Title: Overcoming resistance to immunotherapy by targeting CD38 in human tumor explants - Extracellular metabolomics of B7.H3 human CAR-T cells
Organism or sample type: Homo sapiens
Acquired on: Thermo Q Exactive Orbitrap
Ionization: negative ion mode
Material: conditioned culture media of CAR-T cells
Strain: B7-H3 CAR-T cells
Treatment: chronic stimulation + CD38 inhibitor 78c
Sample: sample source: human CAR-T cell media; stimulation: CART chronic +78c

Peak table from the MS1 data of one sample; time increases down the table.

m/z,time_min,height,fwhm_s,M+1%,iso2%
217.016,10.47,1.1e6,18,-,-
405.029,10.47,8.2e5,15,-,-
343.028,10.47,6.3e5,14,-,-
361.039,10.47,4.9e5,14,-,-
281.027,10.47,4.8e5,12,-,-
505.030,10.47,4.8e5,13,-,-
454.088,10.49,1.5e6,12,-,-
487.020,10.49,1.3e6,13,20,-
336.104,10.49,1.1e6,20,-,-
423.039,10.49,1.1e6,14,-,-
293.997,10.49,6.3e5,17,-,-
129.024,10.49,4.2e5,17,-,-
559.059,10.49,3.3e5,9,-,-
116.983,10.49,3.3e5,12,-,-
319.047,10.49,2.9e5,12,-,-
245.030,10.51,1.4e6,15,12,-
313.004,10.51,7.4e5,17,-,-
443.013,10.51,6.5e5,15,20,-
502.980,10.51,5.7e5,12,23,-
96.985,10.51,3.2e5,90,-,-
630.199,10.51,2.7e5,14,-,-
83.014,10.53,1.8e6,27,-,-
425.003,10.53,1.6e6,14,-,-
130.998,10.53,7.6e5,16,-,-
391.012,10.53,3.8e5,6,-,-
273.072,10.53,2.9e5,13,-,-
74.006,10.53,2.6e5,8,-,-
147.035,10.55,3.7e5,18,-,-
208.046,10.55,3.3e5,14,-,-
475.007,10.55,2.8e5,7,-,-
453.025,10.57,1.1e6,8,-,-
387.053,10.57,7.4e5,7,-,-
431.043,10.57,5.7e5,8,-,-
471.036,10.57,5.0e5,7,-,-
233.077,10.57,4.1e5,10,-,-
278.996,10.57,3.7e5,8,-,-
342.990,10.57,3.7e5,6,-,-
413.033,10.57,3.6e5,7,-,-
501.023,10.59,1.0e6,6,15,-
228.051,10.59,7.3e5,10,-,-
276.972,10.59,5.5e5,7,-,-
369.043,10.59,3.7e5,6,-,-
629.698,10.59,3.7e5,13,-,-
294.083,10.59,3.6e5,12,-,-
113.005,10.59,3.5e5,16,-,-
129.014,10.59,3.4e5,16,-,-
426.005,10.59,2.9e5,12,-,-
247.030,10.60,2.8e6,9,-,-
78.959,10.60,1.2e6,6,-,-
175.984,10.60,5.9e5,12,-,-
74.007,10.60,5.0e5,6,-,-
117.997,10.60,4.5e5,9,-,-
399.042,10.60,3.8e5,9,-,-
439.029,10.60,3.5e5,6,-,-
302.051,10.60,2.9e5,32,-,-
358.975,10.62,1.6e6,6,-,-
424.041,10.62,1.1e6,6,-,-
456.952,10.62,5.3e5,5,-,-
341.072,10.62,4.5e5,27,-,-
249.026,10.62,4.1e5,10,-,-
223.024,10.62,2.8e5,13,-,-
248.978,10.62,2.6e5,6,-,-
406.031,10.64,2.2e6,6,-,-
379.032,10.64,8.9e5,6,-,-
330.953,10.64,6.3e5,5,-,-
397.043,10.64,6.1e5,3,-,-
377.017,10.64,5.5e5,6,-,-
242.030,10.64,4.9e5,14,-,-
395.027,10.64,4.1e5,7,-,-
265.056,10.64,3.9e5,10,-,-
374.960,10.64,3.3e5,7,-,-
124.007,10.64,2.7e5,10,-,-
314.993,10.66,6.2e5,12,-,-
304.991,10.66,4.1e5,7,-,-
434.970,10.66,3.8e5,6,-,-
296.982,10.68,1.9e6,8,-,-
394.959,10.68,1.5e6,6,-,-
245.006,10.68,6.9e5,8,-,-
96.964,10.68,5.4e5,10,-,-
216.916,10.68,3.7e5,16,-,-
358.887,10.68,3.5e5,24,-,-
393.963,10.68,3.3e5,6,-,-
326.988,10.70,3.6e5,8,-,-
308.057,10.70,3.1e5,16,-,-
194.954,10.72,1.8e6,10,-,-
176.942,10.72,1.6e6,9,-,-
412.869,10.72,1.4e6,13,16,-
428.856,10.72,8.9e5,13,-,-
634.747,10.72,5.0e5,9,-,-
295.986,10.72,4.5e5,8,-,-
260.088,10.72,4.4e5,9,-,-
122.966,10.72,4.2e5,13,-,-
426.818,10.72,4.1e5,5,-,-
195.020,10.72,3.8e5,9,-,-
401.070,10.72,3.0e5,12,-,-
103.029,10.72,2.6e5,30,-,-
238.899,10.72,2.6e5,10,-,-
586.854,10.74,1.7e6,9,-,-
510.860,10.74,1.4e6,15,-,-
134.943,10.74,1.2e6,10,-,-
652.757,10.74,9.4e5,10,-,-
110.025,10.74,8.7e5,28,-,-
330.879,10.74,7.1e5,16,-,-
608.836,10.74,6.6e5,10,-,-
732.724,10.74,6.2e5,10,-,-
237.902,10.74,6.0e5,7,-,-
360.876,10.74,5.6e5,10,-,-
572.790,10.74,5.3e5,6,-,-
378.886,10.74,4.3e5,16,-,-
256.917,10.74,4.1e5,10,-,-
274.140,10.74,3.3e5,12,-,-
80.963,10.74,3.1e5,12,-,-
296.894,10.74,3.1e5,12,-,-
526.832,10.74,2.8e5,14,-,-
598.786,10.74,2.7e5,9,-,-
386.973,10.74,2.7e5,6,-,-
488.877,10.76,2.8e6,9,-,-
610.801,10.76,2.5e6,16,-,-
314.880,10.76,1.9e6,13,-,-
140.976,10.76,1.9e6,12,-,-
316.869,10.76,1.7e6,9,-,-
394.846,10.76,1.3e6,10,-,-
88.988,10.76,1.1e6,30,-,-
474.812,10.76,9.9e5,10,-,-
202.932,10.76,9.6e5,10,-,-
684.833,10.76,9.5e5,9,-,-
458.853,10.76,7.7e5,15,-,-
255.912,10.76,7.6e5,12,-,-
229.011,10.76,7.0e5,14,-,-
219.175,10.76,6.7e5,510,-,-
782.811,10.76,6.2e5,6,-,-
618.787,10.76,6.2e5,10,-,-
300.909,10.76,5.9e5,13,-,-
139.980,10.76,5.8e5,10,-,-
538.818,10.76,5.3e5,13,-,-
554.779,10.76,5.2e5,10,-,-
156.936,10.76,5.1e5,9,-,-
296.869,10.76,4.9e5,14,-,-
280.909,10.76,4.6e5,10,-,-
371.025,10.76,4.2e5,31,-,-
167.046,10.76,3.5e5,24,-,-
539.055,10.76,3.5e5,10,-,-
518.819,10.76,3.3e5,12,-,-
495.866,10.76,2.9e5,15,-,-
312.093,10.76,2.8e5,10,-,-
132.946,10.78,2.2e6,14,-,-
96.974,10.78,1.6e6,8,-,-
343.102,10.78,1.3e6,12,-,-
496.862,10.78,1.1e6,15,-,-
103.004,10.78,1.0e6,15,-,-
175.946,10.78,9.4e5,14,-,-
397.889,10.78,7.8e5,16,-,-
136.949,10.78,6.2e5,23,-,-
96.943,10.78,6.0e5,8,-,-
228.027,10.78,5.2e5,13,-,-
96.959,10.78,4.9e5,13,-,-
441.079,10.78,4.5e5,9,-,-
632.783,10.78,3.9e5,16,-,-
432.856,10.78,3.5e5,19,-,-
220.943,10.78,3.1e5,12,-,-
172.025,10.80,2.4e6,12,-,-
198.917,10.80,1.7e6,19,-,-
86.025,10.80,1.4e6,13,-,-
534.803,10.80,6.5e5,20,-,-
256.910,10.80,5.7e5,10,-,-
181.071,10.80,4.7e5,24,-,-
298.858,10.80,3.5e5,10,-,-
236.056,10.80,3.2e5,13,-,-
706.815,10.80,3.1e5,14,-,-
352.890,10.80,2.9e5,15,-,-
154.014,10.80,2.6e5,28,-,-
259.022,10.82,2.2e6,17,8,16
234.913,10.82,9.0e5,27,-,-
356.999,10.82,7.6e5,15,-,-
436.828,10.82,4.9e5,19,-,-
496.931,10.82,4.0e5,5,-,-
315.879,10.82,3.2e5,8,-,-
311.037,10.84,1.5e6,10,-,-
175.025,10.84,1.3e6,20,-,-
118.951,10.84,8.6e5,24,-,-
232.902,10.84,7.0e5,16,-,-
336.885,10.84,5.4e5,12,-,-
126.019,10.84,5.1e5,24,-,-
226.035,10.84,3.9e5,9,-,-
200.943,10.84,3.2e5,33,-,-
80.965,10.84,3.1e5,31,-,-
205.035,10.84,2.9e5,22,-,-
518.844,10.84,2.9e5,16,-,-
104.035,10.86,2.1e6,50,-,-
333.059,10.86,9.3e5,12,-,-
131.046,10.86,8.7e5,30,-,-
127.003,10.86,8.4e5,27,-,-
221.060,10.86,6.4e5,10,-,-
142.014,10.86,5.6e5,16,-,-
136.962,10.86,5.1e5,25,-,-
145.050,10.86,3.1e5,31,-,-
111.020,10.86,2.6e5,45,-,-
364.071,10.86,2.6e5,14,-,-
206.030,10.87,7.7e5,13,-,-
236.041,10.87,5.5e5,14,-,-
170.046,10.87,4.0e5,20,-,-
135.945,10.87,3.6e5,10,-,-
377.017,10.89,2.1e6,8,13,-
349.022,10.89,1.0e6,9,16,-
363.001,10.89,7.3e5,9,-,-
274.980,10.89,7.2e5,12,-,-
337.089,10.89,7.1e5,22,-,-
281.970,10.89,6.3e5,7,-,-
376.020,10.89,5.4e5,9,-,-
332.030,10.89,4.9e5,8,-,-
230.991,10.89,4.8e5,8,-,-
380.943,10.89,4.0e5,8,-,-
532.841,10.89,3.4e5,9,-,-
168.991,10.89,2.8e5,8,-,-
221.012,10.89,2.8e5,13,-,-
427.053,10.89,2.8e5,9,-,-
226.002,10.89,2.6e5,8,-,-
125.024,10.91,2.9e6,47,-,-
282.966,10.91,2.3e6,9,-,-
130.087,10.91,2.1e6,46,-,-
333.027,10.91,2.0e6,7,14,-
124.040,10.91,1.8e6,155,-,-
351.037,10.91,1.7e6,8,10,-
461.044,10.91,1.6e6,9,13,-
395.027,10.91,1.6e6,9,10,-
238.977,10.91,1.3e6,9,-,-
274.025,10.91,1.1e6,6,-,-
141.019,10.91,1.1e6,23,-,-
443.034,10.91,1.0e6,9,-,-
243.062,10.91,1.0e6,10,-,-
429.024,10.91,9.5e5,8,-,-
318.015,10.91,8.2e5,8,-,-
285.018,10.91,7.4e5,13,-,-
291.083,10.91,7.0e5,14,-,-
394.031,10.91,5.3e5,6,-,-
189.004,10.91,5.0e5,9,-,-
312.977,10.91,4.1e5,10,-,-
350.041,10.91,3.9e5,7,-,-
237.980,10.91,3.4e5,7,-,-
247.026,10.91,3.2e5,7,-,-
348.025,10.91,2.8e5,9,-,-
321.027,10.91,2.6e5,8,-,-
363.068,10.93,1.7e6,13,-,-
200.986,10.93,1.1e6,10,-,-
215.032,10.93,1.0e6,10,-,-
159.030,10.93,9.5e5,29,-,-
299.015,10.93,8.8e5,12,-,-
205.052,10.93,7.1e5,10,-,-
216.051,10.93,5.6e5,13,-,-
201.037,10.93,4.6e5,8,-,-
305.032,10.93,4.3e5,8,-,-
151.051,10.93,4.0e5,28,-,-
239.077,10.93,2.8e5,9,-,-
225.061,10.93,2.6e5,9,-,-
273.072,10.95,2.1e6,10,15,-
321.063,10.95,1.7e6,8,10,44
364.057,10.95,1.6e6,7,-,-
279.072,10.95,1.5e6,13,-,-
283.029,10.95,5.0e5,10,-,-
320.067,10.95,4.6e5,7,-,-
316.954,10.95,4.5e5,12,-,-
511.111,10.95,3.7e5,6,-,-
217.029,10.95,3.3e5,12,-,-
293.068,10.95,2.6e5,6,-,-
259.057,10.97,9.2e5,12,-,-
170.993,10.97,9.0e5,12,-,-
379.068,10.97,7.6e5,8,-,-
193.035,10.97,7.1e5,21,-,-
397.079,10.97,6.1e5,8,-,-
106.022,10.97,5.8e5,18,-,-
461.058,10.97,5.1e5,10,-,-
257.041,10.97,4.0e5,9,-,-
279.036,10.97,3.7e5,15,-,-
196.895,10.97,3.6e5,14,-,-
434.864,10.97,3.4e5,13,-,-
124.988,10.97,3.3e5,10,-,-
213.051,10.97,3.1e5,10,-,-
179.045,10.97,3.0e5,15,-,-
261.007,10.99,2.4e6,10,10,-
289.033,10.99,1.7e6,9,8,-
140.983,10.99,1.3e6,9,-,-
278.051,10.99,8.2e5,12,-,-
469.204,10.99,7.6e5,13,-,-
142.998,10.99,7.4e5,12,-,-
257.030,10.99,5.1e5,13,-,-
316.937,10.99,3.8e5,9,-,-
259.046,10.99,3.2e5,14,-,-
236.988,10.99,3.1e5,12,-,-
749.050,10.99,3.1e5,9,-,-
727.067,10.99,3.1e5,9,-,-
170.997,10.99,3.0e5,14,-,-
187.024,10.99,2.8e5,13,-,-
230.996,10.99,2.7e5,12,-,-
629.089,11.01,1.1e6,12,17,-
387.010,11.01,3.4e5,7,-,-
360.944,11.01,2.9e5,7,-,-
218.030,11.03,6.2e5,15,-,-
651.071,11.03,3.6e5,10,-,-
335.073,11.03,3.1e5,15,-,-
531.110,11.05,2.0e6,14,18,-
319.030,11.05,1.8e6,9,9,-
395.064,11.05,1.6e6,10,12,-
245.030,11.05,1.4e6,10,10,-
185.009,11.05,1.1e6,10,-,-
149.009,11.05,6.9e5,9,-,-
252.924,11.05,5.7e5,29,-,-
108.045,11.05,5.6e5,92,-,-
201.004,11.05,5.2e5,13,-,-
394.067,11.05,4.9e5,12,-,-
247.045,11.05,4.3e5,12,-,-
186.004,11.05,3.8e5,9,-,-
307.030,11.05,3.3e5,12,-,-
117.036,11.05,2.9e5,6,-,-
367.052,11.05,2.9e5,12,-,-
671.323,11.07,7.3e5,9,27,-
305.062,11.07,5.4e5,10,-,-
371.134,11.07,5.2e5,12,-,-
146.993,11.07,5.1e5,7,-,-
553.093,11.07,4.1e5,10,-,-
335.178,11.07,3.3e5,10,-,-
249.061,11.07,2.9e5,12,-,-
867.280,11.07,2.9e5,8,-,-
317.146,11.07,2.6e5,15,-,-
335.140,11.07,2.6e5,5,-,-
131.082,11.09,2.7e6,13,-,-
425.038,11.09,1.3e6,7,17,-
477.069,11.09,1.2e6,8,17,-
455.116,11.09,5.9e5,12,-,-
769.302,11.09,3.9e5,7,26,-
424.041,11.09,3.5e5,6,-,-
275.136,11.09,2.8e5,12,-,-
311.062,11.09,2.6e5,13,-,-
75.009,11.11,2.5e6,22,-,-
217.035,11.11,9.1e5,10,-,-
267.107,11.11,7.0e5,13,-,-
406.031,11.11,6.4e5,12,-,-
476.073,11.11,3.7e5,7,-,-
156.078,11.11,2.8e5,13,-,-
407.027,11.12,2.5e6,17,17,-
392.015,11.12,9.9e5,10,-,-
439.130,11.12,5.5e5,12,-,-
663.139,11.12,3.5e5,12,-,-
215.115,11.12,2.9e5,20,-,-
405.128,11.12,2.6e5,15,-,-
468.067,11.12,2.6e5,14,-,-
469.064,11.14,7.6e5,9,-,-
381.048,11.14,2.7e5,23,-,-
641.157,11.16,8.1e5,12,25,-
117.036,11.16,3.7e5,8,-,-
543.178,11.18,1.8e6,9,23,-
217.119,11.18,4.8e5,13,-,-
423.069,11.18,3.2e5,9,-,-
278.057,11.18,2.8e5,10,-,-
145.098,11.20,1.0e6,16,-,-
346.947,11.20,6.4e5,29,-,-
279.052,11.22,1.5e6,14,12,-
307.047,11.22,1.5e6,13,14,-
228.996,11.22,1.3e6,22,-,-
456.992,11.22,1.2e6,14,21,-
88.988,11.22,9.0e5,5,-,-
378.037,11.22,5.5e5,15,-,-
309.992,11.22,5.4e5,28,-,-
306.051,11.22,4.2e5,13,-,-
105.757,11.22,4.1e5,13,-,-
208.046,11.22,2.7e5,8,-,-
415.036,11.24,2.9e6,15,12,-
351.037,11.24,2.6e6,20,-,-
379.032,11.24,1.8e6,16,15,-
350.041,11.24,6.9e5,17,-,-
99.009,11.24,6.8e5,37,-,-
238.007,11.24,2.7e5,31,-,-
72.993,11.24,2.6e5,35,-,-
437.018,11.26,1.3e6,12,-,-
289.115,11.26,7.9e5,10,-,-
326.973,11.26,7.8e5,20,-,-
135.071,11.26,4.2e5,17,-,-
152.986,11.26,4.1e5,12,-,-
161.026,11.26,3.2e5,21,-,-
135.012,11.26,3.0e5,14,-,-
417.064,11.26,2.7e5,13,-,-
157.012,11.28,1.0e6,18,-,-
459.000,11.28,2.7e5,13,-,-
156.030,11.30,2.4e6,16,8,-
352.041,11.30,3.2e5,16,-,-
310.988,11.32,2.2e6,27,-,-
130.087,11.32,1.7e6,53,-,-
78.959,11.32,1.6e6,16,-,-
338.073,11.32,1.4e6,15,14,-
178.051,11.32,1.2e6,13,-,-
362.084,11.32,1.2e6,30,-,-
328.937,11.32,1.1e6,24,-,-
201.135,11.32,8.8e5,15,-,-
273.025,11.32,5.0e5,14,-,-
220.976,11.32,4.7e5,12,-,-
363.068,11.32,4.7e5,16,-,-
392.027,11.32,4.3e5,8,-,-
221.030,11.32,4.2e5,31,-,-
321.046,11.32,3.6e5,14,-,-
313.019,11.32,3.1e5,13,-,-
348.955,11.32,2.8e5,32,-,-
